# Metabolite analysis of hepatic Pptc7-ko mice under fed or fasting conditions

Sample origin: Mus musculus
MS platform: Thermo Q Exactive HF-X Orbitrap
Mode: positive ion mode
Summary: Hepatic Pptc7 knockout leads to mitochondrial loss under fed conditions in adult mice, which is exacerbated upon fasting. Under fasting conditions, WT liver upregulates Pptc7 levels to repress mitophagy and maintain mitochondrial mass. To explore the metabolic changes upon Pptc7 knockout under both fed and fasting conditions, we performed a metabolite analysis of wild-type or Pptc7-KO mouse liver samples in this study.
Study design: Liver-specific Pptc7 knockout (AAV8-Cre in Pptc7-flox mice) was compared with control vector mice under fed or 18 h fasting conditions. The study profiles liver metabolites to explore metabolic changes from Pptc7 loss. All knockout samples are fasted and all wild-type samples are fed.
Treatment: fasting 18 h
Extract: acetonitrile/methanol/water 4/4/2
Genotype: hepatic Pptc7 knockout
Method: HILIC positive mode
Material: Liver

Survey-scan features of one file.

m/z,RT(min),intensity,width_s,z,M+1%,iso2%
343.1749,0.92,3.0e5,3,-,-,-
114.0665,0.93,3.0e6,20,-,-,-
223.0896,0.94,1.1e6,4,-,-,-
282.1676,0.94,2.8e5,3,-,-,-
718.5306,0.94,2.5e5,9,-,-,-
210.0792,0.94,2.7e6,4,1,9,-
121.0319,0.94,4.4e5,4,-,-,-
84.0449,0.94,3.3e5,9,-,-,-
337.1044,0.95,2.1e6,3,1,17,-
135.0804,0.95,1.6e6,4,-,-,-
344.2275,0.95,1.5e6,5,1,15,-
407.1996,0.95,1.3e6,3,1,18,-
165.0756,0.95,9.1e5,3,-,-,-
349.1831,0.95,6.6e5,4,-,-,-
199.3129,0.95,4.0e5,5,-,-,-
129.0547,0.95,2.9e5,3,-,-,-
148.0967,0.95,2.8e5,11,-,-,-
196.7129,0.95,2.8e5,3,-,-,-
548.2352,0.95,2.6e5,2,-,-,-
619.2724,0.96,2.2e6,3,1,36,9
299.1486,0.96,1.6e6,3,1,13,-
728.3941,0.96,8.2e5,5,1,52,14
197.4476,0.96,7.1e5,5,-,-,-
120.0480,0.96,5.1e5,7,-,-,-
983.5779,0.96,4.8e5,3,1,52,-
627.2585,0.96,4.2e5,3,-,-,-
327.2009,0.96,3.8e5,5,-,-,-
491.0857,0.96,3.8e5,4,-,-,-
189.9698,0.96,2.7e5,52,-,-,-
406.1082,0.96,2.7e5,3,-,-,-
102.0553,0.98,2.4e6,9,-,-,-
222.1277,0.98,9.9e5,5,1,16,-
802.4775,0.98,3.6e5,10,-,-,-
351.1499,0.98,3.5e5,15,-,-,-
512.5036,0.98,2.4e5,22,-,-,-
270.2173,0.98,4.7e5,4,-,-,-
227.2116,0.98,4.2e5,4,-,-,-
392.2117,0.98,3.3e5,4,-,-,-
288.1546,0.98,3.1e5,16,-,-,-
387.3578,0.98,2.5e5,7,-,-,-
